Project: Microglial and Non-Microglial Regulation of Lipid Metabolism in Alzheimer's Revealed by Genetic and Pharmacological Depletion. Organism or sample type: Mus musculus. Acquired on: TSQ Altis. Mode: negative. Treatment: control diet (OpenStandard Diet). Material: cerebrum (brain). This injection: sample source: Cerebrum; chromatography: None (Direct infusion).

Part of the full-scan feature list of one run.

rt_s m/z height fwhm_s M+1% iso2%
32 970.0 6.3e4 12 - -
32 714.7 6.1e4 18 - -
32 880.5 4.9e4 11 - -
32 990.4 4.6e4 10 - -
32 995.8 4.4e4 13 - -
32 985.7 4.2e4 29 - -
32 919.4 3.5e4 4 - -
33 726.2 1.0e5 17 - -
33 701.0 6.3e4 4 - -
33 837.8 6.3e4 9 - -
33 799.3 6.0e4 14 - -
33 980.9 5.7e4 18 - -
33 907.2 5.0e4 14 - -
33 980.0 5.0e4 4 - -
33 984.2 4.4e4 19 - -
33 872.5 4.4e4 9 - -
33 991.0 3.8e4 7 - -
33 828.6 3.7e4 8 - -
34 645.4 6.7e4 11 - -
34 852.0 6.5e4 10 - -
34 636.3 6.4e4 18 - -
34 737.7 6.2e4 8 - -
34 876.5 6.0e4 5 - -
34 804.1 5.4e4 11 - -
34 799.0 5.2e4 14 - -
34 926.2 4.8e4 17 - -
34 911.9 3.5e4 10 - -
34 617.9 7.6e4 12 - -
34 683.0 6.3e4 12 - -
34 612.4 6.2e4 14 - -
34 837.2 5.9e4 8 - -
34 639.6 5.6e4 6 - -
34 908.2 5.5e4 12 - -
34 719.3 5.4e4 18 - -
34 916.0 5.2e4 5 - -
34 897.3 5.1e4 5 - -
34 988.7 5.1e4 18 - -
34 941.6 5.0e4 6 - -
34 857.0 4.8e4 8 - -
34 963.3 4.7e4 6 - -
35 773.5 9.9e4 13 - -
35 816.7 8.0e4 13 - -
35 634.6 6.6e4 5 - -
35 611.3 6.2e4 6 - -
35 953.9 5.8e4 6 - -
35 895.4 5.7e4 3 - -
35 632.5 5.6e4 14 - -
35 761.6 5.2e4 11 - -
35 757.6 4.9e4 6 - -
35 913.0 4.7e4 17 - -
35 681.6 4.6e4 6 - -
35 996.7 4.0e4 13 - -
35 932.0 3.4e4 6 - -
36 618.8 8.6e4 12 - -
36 677.1 8.3e4 24 - -
36 675.7 7.6e4 8 - -
36 785.4 6.4e4 30 - -
36 844.1 5.8e4 9 - -
36 919.7 5.8e4 11 - -
36 722.2 5.5e4 5 - -
36 651.5 5.3e4 10 - -
36 872.9 4.6e4 6 86 -
36 977.8 3.8e4 9 95 -
37 738.5 9.4e4 14 73 -
37 798.5 6.8e4 12 - -
37 955.0 6.6e4 13 - -
37 786.3 6.3e4 12 - -
37 712.1 6.2e4 8 - -
37 862.9 6.2e4 10 - -
37 705.1 5.4e4 24 - -
37 860.3 5.4e4 7 - -
37 662.4 5.4e4 7 - -
37 723.1 5.3e4 15 - -
37 927.0 5.2e4 10 - -
37 918.2 5.0e4 21 - -
37 805.0 4.9e4 18 - -
37 780.0 4.9e4 11 - -
37 915.6 3.6e4 3 - -
37 608.6 3.3e4 6 - -
38 664.5 7.5e4 11 - -
38 701.4 7.0e4 10 - -
38 891.7 5.7e4 9 - -
38 931.6 5.3e4 7 - -
38 843.4 5.1e4 12 - -
38 962.3 5.1e4 10 - -
38 928.6 4.8e4 3 - -
38 705.5 4.8e4 9 - -
38 907.7 4.8e4 12 - -
38 800.7 4.7e4 8 - -
38 959.8 4.1e4 14 - -
38 969.1 4.1e4 8 - -
38 635.3 6.3e4 5 - -
38 971.0 6.1e4 10 - -
38 661.6 6.1e4 4 - -
38 783.0 5.5e4 20 - -
38 894.1 5.2e4 17 - -
38 935.3 5.1e4 4 - -
38 877.4 5.1e4 7 - -
38 972.6 4.9e4 5 - -
38 814.7 4.4e4 10 - -
38 913.8 3.7e4 10 - -
39 602.8 8.6e4 10 - -
39 679.8 6.4e4 10 - -
39 825.1 6.0e4 6 - -
39 711.5 5.7e4 5 - -
39 739.8 5.6e4 14 - -
39 887.8 4.8e4 8 - -
39 978.2 4.7e4 6 - -
40 742.6 1.0e5 7 - -
40 641.6 7.1e4 7 - -
40 657.3 6.9e4 3 - -
40 624.1 6.5e4 7 - -
40 620.5 6.4e4 4 - -
40 771.2 6.2e4 21 - -
40 957.6 5.9e4 21 - -
40 829.8 4.1e4 4 - -
40 866.0 3.9e4 10 - -
40 975.8 3.7e4 10 - -
40 859.9 3.5e4 5 - -
41 741.4 6.9e4 24 - -
41 814.4 6.7e4 6 - -
41 816.1 6.5e4 18 - -
41 922.2 6.2e4 8 83 -
41 702.6 5.9e4 8 - -
41 918.4 5.3e4 10 - -
41 948.4 5.2e4 15 - -
41 869.0 4.8e4 14 - -
41 908.6 4.8e4 6 - -
41 980.5 4.2e4 17 - -
42 797.5 8.1e4 22 - -
42 715.1 7.9e4 5 - -
42 689.3 7.7e4 22 - -
42 637.6 6.9e4 14 - -
42 735.1 6.4e4 7 - -
42 676.8 6.2e4 19 - -
42 857.5 6.0e4 15 - -
42 849.4 5.9e4 11 - -
42 956.4 5.7e4 7 - -
42 993.7 5.0e4 6 - -
42 994.4 4.9e4 16 - -
42 896.2 4.4e4 9 - -
42 684.0 9.0e4 12 - -
42 754.0 8.2e4 26 - -
42 716.8 7.4e4 20 - -
42 640.5 6.7e4 10 - -
42 616.5 6.2e4 9 - -
42 784.6 5.7e4 16 - -
42 917.3 5.5e4 10 - -
42 847.1 5.5e4 9 - -
42 806.9 5.1e4 18 - -
42 838.0 4.7e4 6 - -
42 935.1 4.1e4 8 - -
42 999.4 3.9e4 16 - -
42 983.5 3.8e4 11 - -
43 809.1 6.9e4 6 - -
43 626.1 6.6e4 7 - -
43 690.5 6.4e4 9 - -
43 752.7 6.1e4 4 - -
43 981.8 5.8e4 10 - -
43 854.8 5.7e4 8 - -
43 967.1 5.6e4 19 - -
43 902.1 5.5e4 2 - -
43 871.1 4.1e4 6 - -
43 991.5 3.8e4 11 - -
43 931.0 3.1e4 7 - -
44 717.5 7.3e4 8 - -
44 707.7 7.2e4 17 - -
44 950.6 6.6e4 14 - -
44 723.8 6.5e4 8 - -
44 865.1 6.4e4 22 - -
44 667.2 6.2e4 9 - -
44 759.2 6.1e4 14 - -
45 672.7 8.0e4 23 - -
45 701.7 7.5e4 8 - -
45 698.2 7.0e4 7 - -
45 903.0 6.7e4 6 - -
45 671.8 5.8e4 14 - -
45 622.4 5.7e4 6 - -
45 624.8 5.6e4 13 - -
45 933.4 5.5e4 7 - -
45 842.1 5.4e4 5 - -
45 817.2 5.3e4 6 - -
45 989.6 5.0e4 14 - -
45 884.1 4.8e4 4 - -
45 829.4 4.2e4 9 - -
45 730.8 4.2e4 10 - -
46 683.4 9.0e4 11 - -
46 738.0 8.2e4 7 - -
46 606.1 7.5e4 23 - -
46 781.6 6.1e4 18 - -
46 937.1 5.2e4 8 - -
46 769.2 4.7e4 13 - -
46 859.9 3.9e4 6 - -
47 744.7 1.0e5 41 - -
47 695.8 7.4e4 12 - -
47 623.8 6.4e4 10 - -
47 960.9 5.0e4 10 - -
47 926.2 4.2e4 10 - -
47 955.1 4.2e4 8 - -
47 877.2 3.5e4 4 - -
